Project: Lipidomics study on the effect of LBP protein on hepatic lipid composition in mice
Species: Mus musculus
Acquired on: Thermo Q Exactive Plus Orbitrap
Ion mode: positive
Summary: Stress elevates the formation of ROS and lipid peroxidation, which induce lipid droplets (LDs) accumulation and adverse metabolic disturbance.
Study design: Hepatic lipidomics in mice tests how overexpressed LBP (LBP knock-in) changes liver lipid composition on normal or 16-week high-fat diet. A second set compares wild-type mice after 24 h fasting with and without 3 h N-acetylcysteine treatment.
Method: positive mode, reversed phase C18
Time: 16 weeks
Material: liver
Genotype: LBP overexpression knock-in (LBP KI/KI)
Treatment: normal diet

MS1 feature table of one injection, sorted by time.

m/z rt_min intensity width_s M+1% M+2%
884.849 18.03 1.5e6 7 - -
976.931 18.03 9.6e5 8 49 -
984.885 18.03 4.2e5 7 - -
943.748 18.03 3.9e5 25 - -
953.779 18.03 3.8e5 7 - -
265.254 18.03 3.7e5 20 - -
327.009 18.03 3.6e5 50 - -
897.861 18.03 3.5e5 32 - -
942.736 18.03 2.7e5 15 - -
468.392 18.03 2.4e5 43 - -
261.222 18.03 1.9e5 9 - -
1151.051 18.05 1.3e6 8 82 -
840.797 18.05 8.7e5 8 - -
1092.973 18.05 8.7e5 6 92 -
843.745 18.05 5.0e5 10 - -
392.289 18.05 4.3e5 51 - -
384.336 18.05 3.0e5 51 - -
314.269 18.05 2.5e5 14 - -
1094.987 18.07 1.1e6 9 83 -
1137.037 18.07 9.2e5 6 92 -
253.217 18.07 4.4e5 51 - -
358.369 18.07 3.2e5 29 - -
223.170 18.07 2.1e5 10 - -
540.450 18.07 1.6e5 27 - -
278.221 18.07 1.5e5 6 - -
1719.547 18.10 1.6e6 6 - -
852.882 18.10 1.2e6 8 - -
860.770 18.10 1.0e6 9 - -
537.448 18.10 6.2e5 9 - -
285.258 18.10 5.7e5 10 - -
852.681 18.10 4.8e5 6 - -
957.856 18.10 3.7e5 23 - -
444.376 18.10 3.4e5 9 - -
229.109 18.10 2.0e5 9 - -
1740.609 18.10 2.0e5 10 - -
608.673 18.11 1.1e6 5 - -
237.222 18.11 3.8e5 50 - -
916.721 18.11 2.3e5 32 - -
474.381 18.11 2.2e5 34 - -
214.442 18.11 1.7e5 34 - -
871.721 18.13 3.1e5 22 - -
556.444 18.13 2.8e5 27 - -
615.578 18.13 2.7e5 27 - -
280.264 18.13 2.6e5 37 - -
371.317 18.13 2.2e5 18 - -
237.186 18.13 2.0e5 34 - -
871.776 18.16 6.0e5 6 - -
915.829 18.16 4.3e5 6 - -
526.434 18.16 3.1e5 49 - -
265.217 18.16 1.9e5 34 - -
223.134 18.16 1.6e5 13 - -
984.886 18.18 3.5e5 8 - -
291.196 18.18 2.0e5 34 - -
287.223 18.18 1.8e5 35 - -
239.201 18.18 1.6e5 33 - -
880.937 18.20 8.7e5 8 - -
263.238 18.20 6.0e5 62 - -
217.196 18.20 2.3e5 32 - -
759.226 18.20 2.1e5 33 - -
359.317 18.20 1.3e5 14 - -
764.578 18.22 5.7e5 49 - -
1065.946 18.22 5.1e5 10 - -
311.223 18.22 3.3e5 51 - -
280.236 18.22 2.2e5 31 - -
858.812 18.22 2.2e5 12 - -
1631.512 18.22 2.0e5 13 - -
432.282 18.22 1.7e5 9 - -
341.233 18.22 1.4e5 24 - -
899.802 18.24 2.1e5 6 - -
415.213 18.24 1.6e5 10 - -
253.253 18.24 1.2e5 9 - -
1050.934 18.26 8.2e5 13 - -
538.166 18.26 3.9e5 52 - -
286.239 18.26 3.2e5 49 - -
357.301 18.26 2.3e5 36 - -
283.283 18.26 1.6e5 25 - -
221.155 18.26 1.5e5 22 - -
253.181 18.26 1.4e5 8 - -
1072.918 18.29 1.1e6 13 - -
1018.980 18.29 7.3e5 5 - -
1020.988 18.29 4.7e5 5 - -
758.224 18.29 2.7e5 7 - -
1007.657 18.29 2.0e5 17 - -
251.238 18.29 1.6e5 8 - -
231.124 18.29 1.4e5 26 - -
210.080 18.29 1.3e5 18 - -
301.546 18.31 6.1e5 27 - -
765.580 18.31 4.2e5 31 - -
478.391 18.31 2.4e5 35 - -
225.210 18.31 1.9e5 24 - -
460.365 18.31 1.5e5 12 - -
844.747 18.33 1.6e5 12 - -
279.152 18.33 1.5e5 11 - -
255.160 18.33 1.5e5 18 - -
329.233 18.33 1.2e5 7 - -
680.485 18.33 1.2e5 6 - -
317.146 18.35 3.8e5 50 - -
235.170 18.35 2.7e5 37 - -
961.902 18.35 1.6e5 21 - -
614.487 18.35 1.5e5 13 - -
539.166 18.35 1.5e5 24 - -
257.175 18.35 1.2e5 19 - -
1092.973 18.37 9.8e5 6 93 -
303.130 18.37 1.9e5 31 - -
300.263 18.37 1.6e5 16 - -
1137.037 18.40 1.5e6 5 77 44
1123.020 18.40 3.6e5 8 - -
304.249 18.40 2.1e5 30 - -
942.737 18.40 1.7e5 8 - -
873.778 18.40 1.5e5 12 - -
302.306 18.40 1.3e5 10 - -
249.222 18.40 8.6e4 10 - -
1094.988 18.42 1.3e6 7 76 -
267.196 18.42 4.2e5 50 - -
852.929 18.42 3.3e5 17 - -
606.556 18.42 2.4e5 29 - -
243.020 18.42 2.2e5 37 - -
314.269 18.42 2.1e5 29 - -
255.196 18.42 1.4e5 21 - -
600.471 18.44 1.9e5 10 - -
869.830 18.44 1.8e5 13 - -
628.555 18.44 1.8e5 18 - -
281.176 18.44 1.6e5 20 - -
325.238 18.44 1.4e5 25 - -
309.207 18.46 2.9e5 34 - -
283.191 18.46 2.2e5 46 - -
452.396 18.46 1.9e5 23 - -
228.233 18.46 1.3e5 12 - -
281.248 18.48 6.6e5 64 - -
1080.973 18.48 3.1e5 6 - -
353.270 18.48 2.3e5 29 - -
587.547 18.48 2.3e5 21 - -
294.150 18.48 1.5e5 12 - -
220.713 18.48 1.4e5 14 - -
613.186 18.50 2.2e5 33 - -
556.444 18.50 2.0e5 13 - -
447.349 18.50 2.0e5 9 - -
413.268 18.50 1.7e5 7 - -
432.282 18.50 1.5e5 8 - -
207.139 18.50 1.1e5 13 - -
307.191 18.50 1.1e5 10 - -
867.782 18.53 7.1e5 4 - -
977.934 18.53 2.3e5 12 - -
469.406 18.53 2.1e5 29 - -
296.231 18.53 2.0e5 22 - -
223.170 18.53 1.9e5 26 - -
982.868 18.53 1.7e5 18 - -
388.256 18.53 1.6e5 27 - -
211.134 18.53 1.6e5 22 - -
847.705 18.53 1.5e5 7 - -
356.289 18.53 1.5e5 12 - -
1094.989 18.55 1.4e6 7 78 39
331.162 18.55 4.3e5 55 - -
455.390 18.55 2.3e5 25 - -
311.128 18.55 1.7e5 10 - -
344.229 18.55 1.3e5 10 - -
401.343 18.55 1.3e5 10 - -
853.245 18.55 1.1e5 7 - -
1075.041 18.57 1.3e6 5 92 -
316.286 18.57 1.9e5 29 - -
858.714 18.57 1.7e5 9 - -
270.215 18.57 1.5e5 10 - -
309.243 18.57 1.4e5 7 - -
415.213 18.57 1.2e5 9 - -
253.181 18.57 1.2e5 13 - -
338.343 18.59 6.6e5 63 - -
330.302 18.59 1.3e5 9 - -
942.737 18.59 1.3e5 5 - -
229.109 18.62 3.0e5 18 - -
330.265 18.62 2.1e5 31 - -
281.212 18.62 2.1e5 14 - -
460.365 18.62 1.6e5 12 - -
846.758 18.64 1.3e6 5 56 -
820.743 18.64 7.1e5 7 - -
872.775 18.64 6.7e5 8 45 -
898.786 18.66 2.9e5 7 - -
932.868 18.68 1.5e6 5 63 -
918.851 18.68 9.3e5 4 - -
871.720 18.70 1.7e6 5 48 -
947.888 18.70 1.2e6 5 - -
862.789 18.70 9.9e5 6 86 -
960.900 18.72 1.7e6 4 - -
928.824 18.72 1.3e6 4 - -
1104.075 18.72 1.2e6 5 - -
891.819 18.72 1.2e6 5 - -
919.850 18.76 1.4e6 10 - -
956.855 18.78 1.6e6 7 - -
274.275 18.78 7.1e5 78 - -
279.094 18.80 1.2e6 163 - -
663.457 18.82 9.0e5 20 - -
438.381 18.82 5.3e5 14 - -
984.886 18.84 1.3e6 3 - -
902.769 18.86 1.6e6 5 - -
1131.104 18.86 1.0e6 5 - -
1772.671 18.88 1.3e6 7 - -
1777.632 18.88 1.2e6 3 - -
227.220 18.88 6.5e5 5 - -
462.149 18.88 5.4e5 94 - -
1105.090 18.90 1.4e6 5 86 -
391.286 18.90 1.3e6 171 - -
227.213 18.90 1.0e6 5 - -
311.259 18.92 4.0e5 11 - -
235.170 18.92 2.5e5 90 - -
211.134 18.92 1.4e5 23 - -
1664.497 18.94 4.3e5 64 125 -
587.547 18.94 2.3e5 36 - -
209.155 18.94 1.9e5 89 - -
294.150 18.94 1.6e5 87 - -
1719.547 18.96 5.1e5 37 - -
956.853 18.96 2.9e5 55 65 -
256.236 18.96 1.5e5 14 - -
584.476 18.96 1.2e5 11 - -
214.437 18.96 1.2e5 89 - -
217.108 18.99 5.7e5 103 - -
1660.547 18.99 3.1e5 11 - -
265.254 18.99 2.6e5 76 - -
613.563 18.99 1.7e5 99 - -
371.317 18.99 1.5e5 74 - -
408.370 18.99 1.4e5 15 - -
844.748 18.99 1.3e5 96 - -
255.160 18.99 1.3e5 23 - -
267.160 18.99 1.3e5 13 - -
257.139 18.99 1.2e5 29 - -
856.748 19.01 1.6e6 94 - -
1159.135 19.01 4.6e5 5 76 -
614.575 19.01 3.7e5 82 - -
1691.516 19.01 3.6e5 74 - -
284.296 19.01 2.5e5 87 - -
827.714 19.01 2.3e5 89 - -
824.865 19.01 2.3e5 59 - -
587.474 19.01 2.3e5 86 - -
328.322 19.01 2.0e5 94 - -
504.392 19.01 1.6e5 19 - -
917.719 19.01 1.4e5 64 - -
213.705 19.01 1.3e5 16 - -
212.945 19.01 1.2e5 82 - -
223.207 19.01 1.2e5 13 - -
212.950 19.01 1.1e5 27 - -
1638.474 19.01 1.1e5 28 - -
263.165 19.01 9.4e4 11 - -
1133.120 19.03 5.9e5 4 - -
329.006 19.03 2.6e5 100 - -
969.889 19.03 1.7e5 5 - -
760.225 19.03 1.5e5 11 - -
213.186 19.03 1.4e5 85 - -
239.129 19.03 1.2e5 24 - -
337.275 19.03 1.2e5 72 - -
259.155 19.03 1.1e5 32 - -
233.191 19.03 1.1e5 90 - -
831.736 19.05 9.4e5 91 - -
255.233 19.05 5.8e5 91 - -
314.279 19.05 2.6e5 93 - -
366.200 19.05 2.1e5 70 - -
853.886 19.05 1.6e5 12 - -
483.410 19.05 1.2e5 21 - -
329.234 19.05 1.2e5 40 - -
329.270 19.05 1.1e5 21 - -
282.280 19.07 5.0e5 91 25 -
860.770 19.07 4.3e5 90 - -
358.369 19.09 2.1e5 90 - -
228.233 19.09 1.4e5 87 - -
288.254 19.09 1.3e5 93 - -
328.249 19.09 1.1e5 78 - -
399.349 19.09 1.0e5 32 - -
271.191 19.09 9.7e4 24 - -
954.838 19.09 8.5e4 5 - -
801.698 19.12 4.8e5 90 - -
256.265 19.12 4.5e5 90 - -
1636.468 19.12 2.0e5 35 - -
982.869 19.12 1.5e5 19 - -
642.607 19.12 1.2e5 56 - -
794.726 19.12 1.2e5 26 - -
239.150 19.12 1.0e5 20 - -
869.761 19.12 9.5e4 19 - -
914.706 19.12 8.6e4 12 - -
600.523 19.12 8.3e4 30 - -
556.445 19.14 1.8e5 86 - -
513.845 19.14 1.0e5 13 - -
327.218 19.14 1.0e5 32 - -
341.270 19.14 1.0e5 8 - -
206.692 19.14 7.7e4 9 - -
644.498 19.14 7.6e4 11 - -
1020.993 19.16 3.3e5 7 - -
843.745 19.16 2.2e5 89 - -
359.317 19.16 1.2e5 83 - -
446.122 19.16 1.1e5 13 - -
268.200 19.16 1.1e5 12 - -
312.254 19.16 8.5e4 13 - -
519.411 19.16 8.4e4 9 - -
455.390 19.19 3.0e5 87 - -
1662.477 19.19 1.2e5 17 115 -
301.543 19.21 3.3e5 24 - -
219.175 19.21 2.2e5 91 - -
341.234 19.21 1.4e5 25 - -
394.354 19.21 1.3e5 79 - -
225.113 19.21 1.0e5 35 - -
610.544 19.21 1.0e5 29 - -
252.205 19.21 9.0e4 19 - -
327.080 19.23 1.2e5 8 - -
371.103 19.23 8.6e4 20 - -
317.146 19.25 4.6e5 89 - -
750.562 19.25 4.0e5 70 - -
1049.026 19.25 3.5e5 7 - -
478.391 19.25 2.6e5 77 - -
304.249 19.25 1.9e5 41 - -
854.735 19.25 1.4e5 9 - -
209.082 19.25 1.3e5 96 - -
257.176 19.25 1.3e5 36 - -
440.412 19.25 9.2e4 13 - -
303.130 19.27 2.1e5 74 - -
540.450 19.27 2.0e5 86 - -
492.407 19.27 1.8e5 86 - -
1717.617 19.27 1.8e5 12 - -
441.374 19.27 1.4e5 85 - -
527.438 19.27 1.3e5 52 - -
209.118 19.27 1.2e5 83 - -
207.139 19.27 1.2e5 59 - -
356.289 19.27 1.1e5 23 - -
245.176 19.27 1.0e5 28 - -
799.752 19.27 9.7e4 9 - -
354.338 19.27 7.3e4 8 - -
270.044 19.27 6.7e4 8 - -
357.301 19.30 2.5e5 87 - -
832.739 19.30 2.3e5 91 - -
219.212 19.30 1.8e5 90 - -
852.928 19.30 1.5e5 17 - -
600.471 19.30 1.5e5 25 - -
828.717 19.30 1.4e5 64 - -
420.990 19.30 1.2e5 35 - -
285.155 19.30 1.2e5 85 - -
390.323 19.30 1.1e5 70 - -
255.197 19.30 9.3e4 28 - -
338.343 19.32 6.7e5 89 - -
802.701 19.32 3.1e5 91 - -
269.176 19.32 1.2e5 9 - -
243.160 19.32 1.2e5 27 - -
500.397 19.32 1.2e5 20 - -
584.528 19.32 1.1e5 15 - -
954.836 19.32 9.1e4 8 - -
425.366 19.32 8.2e4 9 - -
238.226 19.32 7.8e4 8 - -
1077.058 19.34 2.6e5 7 - -
380.339 19.34 9.8e4 20 - -
267.160 19.34 8.8e4 17 - -
269.249 19.36 2.2e5 98 - -
852.727 19.36 2.2e5 16 - -
751.566 19.36 2.0e5 77 - -
287.223 19.36 1.8e5 8 - -
878.920 19.36 1.3e5 36 - -
516.392 19.36 1.3e5 64 - -
446.350 19.36 1.1e5 51 - -
213.149 19.36 1.0e5 15 - -
343.249 19.36 1.0e5 13 - -
665.464 19.36 9.5e4 9 - -
256.236 19.36 9.0e4 13 - -
263.165 19.36 7.7e4 9 - -
239.202 19.39 1.6e5 89 - -
523.475 19.39 1.4e5 35 - -
228.197 19.39 1.3e5 48 - -
979.625 19.39 1.0e5 60 - -
220.040 19.39 9.1e4 20 - -
803.706 19.39 8.9e4 8 - -
265.145 19.39 8.6e4 17 - -
483.370 19.39 8.2e4 11 - -
614.411 19.39 7.9e4 15 - -
759.226 19.41 1.6e5 42 - -
460.365 19.41 1.5e5 89 - -
295.264 19.41 1.3e5 78 - -
914.707 19.41 1.2e5 12 - -
467.375 19.41 9.5e4 28 - -
249.222 19.43 1.4e5 37 - -
366.110 19.43 1.0e5 31 - -
214.443 19.43 9.9e4 87 - -
502.413 19.45 3.4e5 105 - -
502.377 19.45 1.7e5 87 - -
401.343 19.45 1.2e5 24 - -
399.327 19.45 1.2e5 85 - -
899.798 19.45 1.2e5 24 - -
926.751 19.45 9.9e4 31 - -
688.595 19.45 9.5e4 17 - -
220.183 19.45 8.9e4 39 - -
312.254 19.45 8.7e4 11 - -
985.889 19.48 1.5e5 16 - -
329.270 19.48 1.1e5 17 - -
854.861 19.48 1.0e5 20 - -
205.123 19.48 1.0e5 12 - -
983.872 19.48 9.7e4 16 - -
882.764 19.50 3.3e5 87 - -
217.196 19.50 1.7e5 90 - -
393.102 19.50 1.4e5 51 - -
260.150 19.50 1.2e5 12 - -
252.205 19.50 1.0e5 13 - -
941.734 19.54 1.4e5 82 - -
490.376 19.54 9.9e4 40 - -
373.296 19.54 9.6e4 8 - -
944.752 19.54 8.7e4 13 - -
212.951 19.54 8.2e4 33 - -
226.181 19.54 7.8e4 32 - -
205.196 19.54 7.8e4 25 - -
469.406 19.56 2.6e5 81 - -
